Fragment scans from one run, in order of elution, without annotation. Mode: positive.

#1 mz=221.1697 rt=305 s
        m/z intensidade
=======================
    62.0566           2
   100.8751           7
   102.0649          26
   123.0371          18
   129.0743           2
   133.1014          13
   137.0294           5
   139.1093           4
   149.0958          17
   151.1646           6
   160.9816          28
   165.0300          15
   175.1455          28
   177.0919          37
   179.0836          19
   180.0753           3
   184.1736           6
   185.1064          16
   193.1248          50
   203.1198         100
   203.9718          22
   205.1292          15

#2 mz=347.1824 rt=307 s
        m/z intensidade
=======================
   136.0617         100
   347.1826          49

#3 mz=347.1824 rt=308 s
        m/z intensidade
=======================
   136.0574         100
   181.1181          11
   201.2055           8
   207.0986           9
   217.2436           6
   247.0564           6
   258.3162           7
   263.1681          11
   267.2304          12
   268.1584           5
   269.3307          12
   273.2740           6
   283.2486           5
   287.1819          13
   289.2940          10
   303.2404           9
   311.3006          32
   315.1427           9
   320.2594           5
   323.9258          12
   329.2401          68
   330.0320           6

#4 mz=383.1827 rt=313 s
        m/z intensidade
=======================
   110.9918           6
   118.9452          27
   137.0801           8
   163.0845          12
   173.0446           7
   175.0098           9
   211.2029           8
   229.0521          37
   237.2891           6
   289.0515           9
   295.1718          14
   298.2035           6
   305.2916           7
   306.2628           6
   323.2355          31
   324.9265          23
   332.9500           6
   337.2884          20
   351.2072          12
   355.2519          38
   365.2232         100
   366.2285          13

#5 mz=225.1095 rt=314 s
        m/z intensidade
=======================
   109.0424           2
   121.1161           2
   135.0432          14
   139.1072           3
   147.1093           4
   150.0704         100
   153.0744           6
   161.1386           7
   164.0569           3
   165.0120           2
   166.0343           2
   167.1483          38
   168.9213           3
   179.1784           5
   182.1104          16
   189.1471           6
   193.1115          43
   193.8357           3
   197.1393          17
   207.0954          98
   208.1605          12

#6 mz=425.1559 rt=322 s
        m/z intensidade
=======================
    95.0058          17
   112.0699          20
   123.1241          21
   184.1664          19
   185.0115          30
   262.1969          20
   293.0846          20
   296.7223          25
   302.2091          26
   303.1990          68
   323.2349          18
   351.1053          29
   365.0113          40
   379.1745          28
   380.6783          33
   393.2877          44
   395.1160          30
   404.4150          29
   407.2637         100
   408.3432          93
   415.8914          45
   419.3600          18

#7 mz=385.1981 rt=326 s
        m/z intensidade
=======================
   105.0807          14
   116.8912           7
   123.0112           7
   132.9961           6
   184.1205           6
   197.1689           5
   199.1349           5
   207.0585           9
   231.2363           6
   241.1524          12
   249.1573          13
   253.2111           6
   255.1687           8
   265.1982          26
   282.2877           9
   311.2777           9
   325.2471           7
   328.2991           5
   353.2335          20
   367.2711         100
   368.2466          33
   376.6857          21

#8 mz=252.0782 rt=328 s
        m/z intensidade
=======================
   114.0803           6
   189.0554           2
   206.0847           5
   207.0999          23
   216.1313          24
   217.0764          11
   220.1755           7
   223.1084           3
   224.1248          31
   225.0243           7
   234.0507          24
   235.0401         100

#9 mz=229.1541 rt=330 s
        m/z intensidade
=======================
    81.0656           7
    97.1261           6
   119.0603           8
   123.0426           9
   137.9159           4
   140.9917           8
   142.1574           5
   145.1103           5
   148.0786           8
   153.1074          26
   154.1393           6
   155.0209          23
   167.0078           7
   169.1738          58
   183.0552          41
   193.1964           9
   194.2190          48
   199.2446           4
   201.0834           5
   202.9850           4
   211.1147          79
   212.1795         100

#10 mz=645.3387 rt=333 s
        m/z intensidade
=======================
   184.0753          15
   269.2503          11
   297.0597          12
   341.4239          17
   393.0684          17
   410.0602          10
   430.3602          10
   474.4610          10
   492.1823          14
   494.3085          36
   524.9039          10
   531.9335          10
   571.1378          14
   581.4164          22
   586.3670          16
   610.4803          26
   613.4288         100
   625.2439          20
   627.4180          57
   628.3024          40
   634.1937          33
   636.6277          18

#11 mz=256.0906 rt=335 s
        m/z intensidade
=======================
    84.0844          10
   114.0887          10
   152.0238           8
   153.9435           5
   159.0228          51
   168.0076           5
   169.1266          18
   179.0517          10
   182.9538           7
   192.1600           6
   196.1493           7
   198.1330           5
   207.0095          11
   210.1497           8
   211.1215          27
   221.0807          10
   224.1664          26
   225.0987           5
   228.1724          13
   237.2479           4
   238.2173          89
   239.0692         100

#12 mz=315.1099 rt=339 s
        m/z intensidade
=======================
    85.0114          10
   117.0899           6
   181.0305           7
   183.1285          13
   185.0801           8
   212.1783         100
   213.1329           5
   215.1805           8
   227.1463          10
   255.2125          55
   256.2040          21
   261.1011           6
   266.8984           7
   268.9867          19
   279.1531          15
   280.1538           5
   283.1052          74
   285.2328           6
   287.1395          11
   297.2024          65
   298.3199           9
   306.6798           5

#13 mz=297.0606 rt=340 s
        m/z intensidade
=======================
   143.1178           1
   255.1126          22
   269.1290           2
   279.2296           1
   297.0607         100

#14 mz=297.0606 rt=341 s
        m/z intensidade
=======================
   109.0360           4
   135.0692           3
   167.0643           5
   169.1405           3
   179.1352           5
   185.1179           5
   195.0966           3
   209.0903           4
   211.1573           7
   223.1517           6
   225.8159           3
   227.1736           6
   237.1645           3
   239.1133           8
   243.2415           5
   251.1680          20
   252.0992           6
   255.1899           9
   261.3059          13
   265.1555          12
   269.0413           4
   279.2721         100

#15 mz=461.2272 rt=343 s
        m/z intensidade
=======================
   201.0269          10
   269.2273           9
   287.2333          12
   307.2482           9
   328.9738          12
   335.1902          10
   389.2997          12
   399.8866          18
   401.2942          11
   402.3728         100
   403.4950          31
   408.1472          22
   411.3515           9
   415.3452          22
   418.9727          11
   425.2747           9
   426.1573          12
   431.2300          12
   443.2193          77
   444.2755          33
   446.4609          17
   452.8023          35

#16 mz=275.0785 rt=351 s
        m/z intensidade
=======================
   113.1032           3
   131.0391           6
   166.0238           6
   169.0289           3
   173.0945           9
   175.1933           7
   176.9203           4
   191.0966           2
   211.1192           5
   215.0486           5
   219.2773           3
   229.2131           6
   231.1912           3
   233.2176           5
   243.1542          16
   247.2303           7
   257.2341         100
   258.1723          20
   273.2656           7

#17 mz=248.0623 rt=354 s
        m/z intensidade
=======================
   119.9994          11
   128.0657           8
   134.1003           7
   165.1331           4
   188.9623           6
   202.1258           3
   212.2336          21
   213.1283          20
   230.0981          58
   231.1423         100

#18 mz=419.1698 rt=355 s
        m/z intensidade
=======================
   127.0863          13
   149.0410          11
   163.0508           5
   221.2768           5
   255.1475           7
   267.3174           7
   275.2724          14
   285.8925           7
   312.1667           6
   315.3677           5
   316.2125          16
   318.6806           8
   339.3518           5
   361.3713          13
   376.7250          13
   378.9495           6
   387.3849           8
   389.4128           7
   401.3898         100
   402.4137          33
   410.1104           6
   411.0871          28

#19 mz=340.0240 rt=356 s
        m/z intensidade
=======================
   111.9974           4
   228.0914           5
   235.2310           7
   243.3088          15
   252.1466           6
   260.2026           7
   265.3313           8
   272.2821           4
   278.1943           7
   281.2378           4
   282.1773          18
   283.9182           4
   302.0902           7
   304.0516          16
   305.3024           4
   307.1734           4
   308.3062          14
   321.2350           5
   322.2820         100
   323.1839          24
   325.2508           5
   331.8623           5

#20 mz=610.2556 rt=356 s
        m/z intensidade
=======================
   103.0388           3
   125.0151          14
   133.0859           9
   177.1121           2
   179.0620          18
   184.0729           7
   206.0716           3
   207.0569          83
   224.0835         100
   355.0697           5

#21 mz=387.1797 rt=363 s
        m/z intensidade
=======================
    96.9923           4
   105.0091         100
   108.9608           3
   118.9832           7
   126.9577          18
   137.0687           3
   144.9694           4
   203.1361           2
   233.0587           6
   245.1407           5
   263.0888          17
   265.1213          11
   281.1393          43
   329.2051           4
   369.2330           5

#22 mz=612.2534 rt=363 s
        m/z intensidade
=======================
   103.0387           6
   125.0151           3
   127.0121          13
   133.0858           8
   177.1118           3
   179.0623           3
   181.0591          18
   184.0728           3
   207.0572          11
   208.0592           8
   209.0538          82
   224.0835          16
   225.0867           9
   226.0804         100

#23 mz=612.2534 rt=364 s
        m/z intensidade
=======================
   181.0276           5
   207.0331           4
   208.1624           3
   209.0175          20
   224.0783          11
   225.1087           9
   226.0627         100
   577.5666           3
   594.5803           2
   603.2570           3
   604.1949           2

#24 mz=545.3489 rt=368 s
        m/z intensidade
=======================
   103.0387          23
   114.1332           6
   119.8758           5
   127.0961           7
   133.0858          66
   142.9458           7
   159.9947           7
   170.8293           7
   174.1645           5
   177.1107          17
   177.2282           6
   177.8808           7
   249.8203           6
   251.0154           6
   259.1016           6
   319.9727          22
   321.9726          18
   354.4183           6
   461.2832           8
   545.3474         100

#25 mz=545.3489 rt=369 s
        m/z intensidade
=======================
   278.7759          18
   371.1503          25
   377.1164          17
   393.2614          16
   415.2988          21
   436.9928          19
   444.1885          45
   446.5342          17
   458.9863          17
   461.6516          16
   475.5039          16
   476.5670          20
   478.1556          32
   485.1733          18
   487.6534          55
   522.6799          19
   525.0605          16
   527.2649          53
   528.1384         100
   532.2087          16
   536.3774          47
   537.1326          65

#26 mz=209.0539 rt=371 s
        m/z intensidade
=======================
   107.1353           5
   121.0068           2
   125.0414           4
   126.9498          41
   134.9025           2
   141.0631           3
   142.9334           4
   149.0264          10
   163.0621           4
   165.1287           6
   167.0310          21
   167.9522           4
   173.1089           6
   177.1368           2
   180.1014           4
   181.0722         100
   191.1171          40

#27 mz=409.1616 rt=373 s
        m/z intensidade
=======================
   193.1988          11
   197.1564           7
   228.1108          10
   271.2370           6
   279.1699           6
   289.2425          12
   321.3064           7
   323.1512          10
   339.0776          19
   349.0839          36
   350.2841          10
   351.3324           6
   363.2927          10
   367.1898          23
   368.1142          18
   371.3700           8
   373.4160          12
   377.4214           8
   391.2249         100
   392.3576           9
   399.7715          23
   400.7172          31

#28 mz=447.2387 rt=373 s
        m/z intensidade
=======================
    99.0999          12
   137.0158          16
   139.0832          14
   181.0234         100
   187.9859          14
   216.1245          30
   225.2140          14
   232.1184          29
   263.8347          13
   289.1034          84
   322.8900          15
   371.9356          15
   383.7418          15
   387.0460          24
   439.1574          15

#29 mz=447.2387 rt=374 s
        m/z intensidade
=======================
   141.1135          38
   180.9740           8
   253.2365          10
   289.1765         100
   307.2192          24
   333.9079          16
   340.7917          23
   363.4037          10
   371.3656          11
   387.1705          22
   388.2317          17
   389.3077          13
   404.7442          29
   406.2682          17
   411.4394          22
   412.2544          20
   417.1812           9
   429.4208          76
   430.2604          41
   431.2289          60
   437.5002           8
   438.3544          12

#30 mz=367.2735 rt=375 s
        m/z intensidade
=======================
   100.9977          13
   117.1296          21
   137.0404           7
   175.2095           8
   177.1378           9
   213.1197           8
   255.1760           7
   279.2927           8
   283.1691           7
   293.2137           9
   306.3664          17
   307.3282          17
   308.9902         100
   325.1219           8
   326.1645          34
   335.1952           9
   337.2120          13
   339.9320          16
   344.1786          26
   349.2563          79
   350.2020          57
   358.7119          26

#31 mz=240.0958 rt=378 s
        m/z intensidade
=======================
   181.0838           4
   208.1917           5
   209.1030          36
   221.1304          20
   222.1035         100
   223.0499           5

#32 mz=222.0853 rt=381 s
        m/z intensidade
=======================
   105.9561          12
   119.0974           7
   126.9824           6
   137.0518          11
   144.0369           8
   153.8696          12
   159.0597          12
   165.1754          37
   175.2036          18
   176.8511          11
   179.1172          22
   179.9589           7
   181.1492          34
   185.9920          26
   190.0145          20
   198.9915          25
   204.1060         100
   205.0866          66

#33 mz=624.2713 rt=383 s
        m/z intensidade
=======================
   207.2112           4
   220.1057           9
   238.0420         100
   243.0479           5
   294.0363           5
   404.3437           4
   472.7211           4
   503.0492           5
   509.8508           4
   517.1125           6
   552.1960           4
   554.0291           5
   561.5918           4
   562.2402           4
   581.7706           6
   589.4014           4
   590.8088          11
   601.5494           4
   606.3844          17
   607.3540           9
   613.0681           5
   616.0359           5

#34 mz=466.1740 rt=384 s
        m/z intensidade
=======================
   251.8620           2
   253.1865           6
   395.2104           2
   400.1661           4
   408.3651           3
   411.2842           3
   415.4076          13
   416.4060           3
   419.3946           3
   422.0744           3
   424.0471           3
   425.2664           4
   431.4124           3
   434.2744           4
   439.9340           3
   448.2957           9
   449.2979          53
   457.5094         100
   458.4746           4

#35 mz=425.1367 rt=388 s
        m/z intensidade
=======================
   175.0533          11
   204.1232          11
   213.1516           8
   229.0960           8
   289.1325          10
   291.3196          12
   305.1247           8
   332.8019          11
   337.3134           9
   347.3393          21
   349.2389          12
   354.6904          12
   365.2691          12
   367.1566          10
   389.3731          19
   390.3128          19
   397.3593          10
   399.8789           9
   406.4151          82
   407.2885         100
   408.3128          23
   415.7596          14

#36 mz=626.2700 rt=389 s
        m/z intensidade
=======================
   222.1527          10
   235.1416           8
   238.1958          16
   239.1774           8
   240.0997         100
   271.7539           8
   293.8638           7
   294.9962           6
   349.8976           6
   476.9542           6
   482.6547           6
   494.1091           7
   501.0264           7
   533.8671           6
   554.4889          10
   561.2415           8
   565.3107          10
   569.7774          17
   608.5619          21
   609.5060          14
   613.8984          10
   617.8345          31

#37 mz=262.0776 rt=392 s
        m/z intensidade
=======================
   134.0012           2
   162.1008           8
   177.0034           9
   178.0231         100
   186.9953           5
   201.9793           5
   217.2155           4
   217.9456          18
   224.2323           6
   226.1952           8
   239.1150           2
   243.0897           2
   244.1740          14

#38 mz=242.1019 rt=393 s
        m/z intensidade
=======================
   182.0793           2
   209.1278           4
   210.0483          22
   211.1515          13
   222.0393          10
   223.1292         100
   224.0912          51

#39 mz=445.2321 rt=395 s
        m/z intensidade
=======================
   195.2349          12
   251.7301           4
   261.2504           3
   271.2256          20
   295.2268          70
   296.3299           6
   307.2643           5
   311.2332           3
   318.9184           3
   334.2803           3
   343.3293           8
   345.2849           7
   371.2345           4
   374.2991           3
   386.4544           9
   399.4883           5
   403.4541           6
   409.4803          10
   426.1825           4
   427.3332          27
   429.1653         100
   436.8682          98

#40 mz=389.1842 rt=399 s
        m/z intensidade
=======================
   104.9930         100
   105.9738          68
   107.0281          18
   119.0408           8
   126.9750          11
   127.9416          13
   128.9853           7
   144.9774           5
   146.0829           4
   234.0758           3
   247.1127           4
   263.1042           5
   264.2019           9
   265.1296          18
   266.1117           8
   267.1472           8
   281.1559           6
   282.1560          27
   283.1133          48
   353.3134           5
   371.3353          21
   372.3470           9

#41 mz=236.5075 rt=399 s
        m/z intensidade
=======================
   116.9679           7
   125.0152          13
   155.0856           5
   163.0309          17
   177.0466           3
   179.0622           3
   184.0881           6
   190.0415           8
   191.0621          25
   195.0359           7
   200.1065           2
   201.0461           4
   205.0410           3
   218.0731          40
   219.0569         100
   220.0602           3

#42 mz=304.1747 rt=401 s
        m/z intensidade
=======================
   112.9243          24
   218.2014           3
   245.1058           8
   263.1662           4
   272.7410           2
   286.2934          16
   287.2182         100

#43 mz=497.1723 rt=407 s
        m/z intensidade
=======================
   260.0363          84
   270.9492           2
   276.9763           2
   300.7045           2
   306.3214           3
   368.1063           3
   376.9432           4
   413.3092           3
   423.7330           4
   429.7269           8
   430.5008           7
   437.1246           3
   443.7657           3
   449.3247           4
   452.8995           9
   458.8948         100
   462.3641           2
   471.0548           6
   479.3586          10
   480.2302           5
   488.5974          17
   491.4641           9

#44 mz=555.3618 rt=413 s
        m/z intensidade
=======================
   166.1446           4
   216.1094          12
   251.7312           4
   278.7594           4
   298.1753          70
   338.6729           3
   341.3340          16
   416.2872           3
   423.3667         100
   424.3215           4
   473.5153           4
   481.0863           4
   482.5809           5
   488.2458          43
   489.1598           5
   511.7780          12
   517.4927          39
   537.7770           3
   538.6193           3
   543.6784           9
   544.6815           5
   547.2222          19

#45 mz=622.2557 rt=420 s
        m/z intensidade
=======================
   103.0384           4
   125.0144           3
   133.0857          14
   163.0304           3
   177.1112           4
   184.0727           4
   191.0618          11
   218.0726          11
   219.0567          95
   236.0835         100

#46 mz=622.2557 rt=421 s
        m/z intensidade
=======================
   162.9357           2
   191.0591           2
   218.0931           3
   219.0814          27
   235.2234           2
   236.0313         100
   541.5999           2
   547.0283           3
   561.5925           3
   564.5272           5
   568.7627           6
   587.4635           4
   591.1596           3
   604.6811           4
   605.4634          17
   613.4864           5
   614.1989           3

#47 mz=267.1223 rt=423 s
        m/z intensidade
=======================
    81.0522           3
   105.0090          40
   111.0387           4
   113.0681           4
   119.0673           7
   121.0149         100
   128.9825          23
   131.1223           8
   137.0790           3
   147.0120          42
   159.2086           2
   175.1338           3
   179.1172           3
   193.1822           2
   209.1804           3
   221.2208           3
   231.1991           6
   249.1077          66
   250.1581           2
   251.0658           4

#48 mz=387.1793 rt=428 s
        m/z intensidade
=======================
    96.9906           4
   105.0097         100
   109.0513           2
   118.9540           7
   126.9322          14
   136.9559           2
   144.9946           4
   233.0387           6
   245.0190           4
   263.0294          16
   265.0766          10
   281.0931          41
   369.1742           4

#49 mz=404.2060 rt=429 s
        m/z intensidade
=======================
   171.1050           3
   251.2565           3
   268.2189           2
   304.7986           3
   305.7811           3
   333.9005          13
   344.1056           3
   345.2491           2
   346.1415           3
   349.1946           2
   363.2227           3
   369.4488           2
   370.2421           3
   387.4702          28
   388.2220         100
   396.6740          12

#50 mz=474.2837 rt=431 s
        m/z intensidade
=======================
   105.1230           5
   184.0587           4
   216.1307           7
   243.1222           4
   253.2422           5
   276.8036           6
   291.8550           8
   295.3222           5
   325.6723           6
   339.3560          10
   369.2667           7
   387.2755         100
   413.8017           5
   429.3953          17
   439.4100          16
   442.5266           7
   456.0591          16
   457.1855          31
   462.5227           8
   465.7441          50
   466.4545          17
   468.0737           7

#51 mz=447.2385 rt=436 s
        m/z intensidade
=======================
   141.1033          49
   199.0459           7
   281.2410          10
   282.0111           7
   289.2160         100
   307.3107          23
   325.1180           9
   327.1145          13
   333.8650          63
   334.9326           8
   344.8478          13
   387.3877          21
   388.2357          34
   393.9319          10
   403.0602           9
   409.4091          15
   411.1920          11
   412.3241          14
   429.2355          60
   430.3128          64
   431.1960          52
   439.1041          35

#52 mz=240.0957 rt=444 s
        m/z intensidade
=======================
   127.1352           2
   133.1751           3
   134.1165           2
   179.1258           2
   195.1479           4
   204.1178           2
   206.9980           2
   208.1521           3
   209.0752          24
   209.9568           3
   221.2590          10
   222.1197         100
   223.2421          16

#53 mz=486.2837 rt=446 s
        m/z intensidade
=======================
   171.1234           5
   281.1591          10
   300.7674           6
   340.2884          11
   345.9674           5
   371.2982          81
   385.8098          12
   386.6937          11
   387.3426         100
   396.8952           6
   409.6931           7
   414.8801          32
   425.0457           7
   426.3214          14
   432.4377           7
   434.2419          20
   444.1103           6
   458.4847           6
   468.2092          12
   469.3904          90
   475.0488          16
   477.8281          26

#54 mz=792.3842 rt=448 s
        m/z intensidade
=======================
   309.3337           4
   406.1991           4
   430.4471           5
   459.4095           8
   503.4882          12
   547.4061          11
   590.5553           7
   591.4360         100
   592.4073          10
   593.4860          13
   605.5652           6
   606.6443           9
   607.6896          53
   649.6130          17
   651.7604          18
   669.3691           4
   679.0826           5
   694.3043           9
   756.3346           5
   757.6317          24
   774.6608          17
   775.6161          36

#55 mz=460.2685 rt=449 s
        m/z intensidade
=======================
   105.0650           4
   217.1154           2
   267.0965           2
   281.1532           9
   319.0641           3
   334.8816           2
   354.3202           3
   369.1453           5
   372.1957           3
   387.1518          74
   388.2039           7
   397.2475           4
   404.1665           4
   414.3101           4
   415.1982         100
   416.2895           5
   425.4095           8
   436.2124           4
   442.4351          13
   443.2398          13
   451.7730           4
   452.4735           7

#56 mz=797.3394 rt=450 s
        m/z intensidade
=======================
   177.2193          15
   207.8805          10
   219.1253           8
   266.0830           8
   340.0729           9
   397.2419          13
   442.7687           8
   655.1381          11
   674.1907           8
   681.6342          45
   689.6043           8
   699.8364           9
   710.5524          11
   737.7180           9
   741.1231           8
   761.5999          17
   765.7339          12
   766.4469           8
   778.6963           8
   779.6469         100
   780.6900          38
   789.0555          13

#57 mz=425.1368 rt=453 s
        m/z intensidade
=======================
   211.2441          15
   221.1027          18
   238.1669          12
   256.1037          45
   283.1678          14
   305.1669          26
   336.3724          20
   351.2689          18
   365.0901          42
   365.9404          11
   367.0580          28
   379.2260          15
   380.4005          19
   383.2296          33
   384.1546          38
   389.0678          14
   393.2773          13
   394.1049          15
   407.0963         100
   408.2270          59
   415.7660          16
   417.2348          22

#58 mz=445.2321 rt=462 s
        m/z intensidade
=======================
   157.0533           8
   221.1343           4
   271.1707          76
   307.2019           4
   341.2817           6
   372.3114           8
   385.2232           6
   386.2267           6
   387.0536           5
   389.2184           7
   399.3947          14
   401.0072           4
   403.3102           6
   409.3308           6
   413.2570           5
   421.4941           6
   427.3036          41
   428.2339          16
   429.1195          75
   436.7678         100
   437.3695          16
   438.9862          16

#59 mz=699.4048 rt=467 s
        m/z intensidade
=======================
   202.0203          11
   216.0514           7
   221.2102           7
   251.8939           3
   284.3087           7
   298.2097          11
   402.3390           3
   416.2371           7
   459.4273           4
   485.3400          19
   499.3994          10
   525.4104           6
   567.5559           4
   569.1301           8
   581.5089          11
   582.8024           3
   591.2278          61
   592.0999          26
   599.4736          27
   626.4704           5
   635.0765         100
   690.9949           5

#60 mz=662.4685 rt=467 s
        m/z intensidade
=======================
    97.1012           3
    99.1159           3
   102.0674           6
   103.0383           4
   117.0910           9
   124.0806           6
   131.0700           6
   133.0858         100
   143.1433           2
   175.0961           4
   177.1117          34
   184.0728          14
   187.1689           7
   221.1375           6
   313.3630           2
   361.0120           2
   364.3241           2
   478.0049           2

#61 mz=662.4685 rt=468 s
        m/z intensidade
=======================
   177.0627           4
   221.2332           2
   265.2268           2
   291.2443           2
   353.2721           2
   525.0292           2
   547.3169          12
   561.6813           6
   569.6992           4
   576.3336           5
   585.3545           2
   590.9211          31
   591.6118           6
   601.4277           5
   620.1592           2
   627.5521           3
   644.4813          10
   645.5131         100
   654.2082           2

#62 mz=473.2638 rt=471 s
        m/z intensidade
=======================
   185.1574           7
   209.2660           8
   241.8842           6
   276.2074           5
   279.3084           6
   287.2964           5
   320.8350          10
   335.9831           6
   359.3618           5
   391.8495           7
   410.1399           6
   415.2820          12
   424.1889          16
   429.7004         100
   430.4563          33
   432.5023           6
   440.8297          14
   452.9987           8
   455.2655          33
   456.4273          16
   464.3273          33
   465.2329          19

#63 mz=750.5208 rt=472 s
        m/z intensidade
=======================
   103.0384          10
   117.0908          15
   125.8946           4
   126.1633           3
   133.0857         100
   139.9342           3
   143.0225           3
   177.1122          22
   184.0730          65
   187.1698           5
   381.8612           3
   508.7959           3
   586.8372           3
   649.0999           3
   660.0609           4
   712.2009           3

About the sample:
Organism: Papio anubis
MS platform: LTQ Orbitrap Velos (Thermo Scientific)
Sample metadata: material: fetal cardiac tissue
Study: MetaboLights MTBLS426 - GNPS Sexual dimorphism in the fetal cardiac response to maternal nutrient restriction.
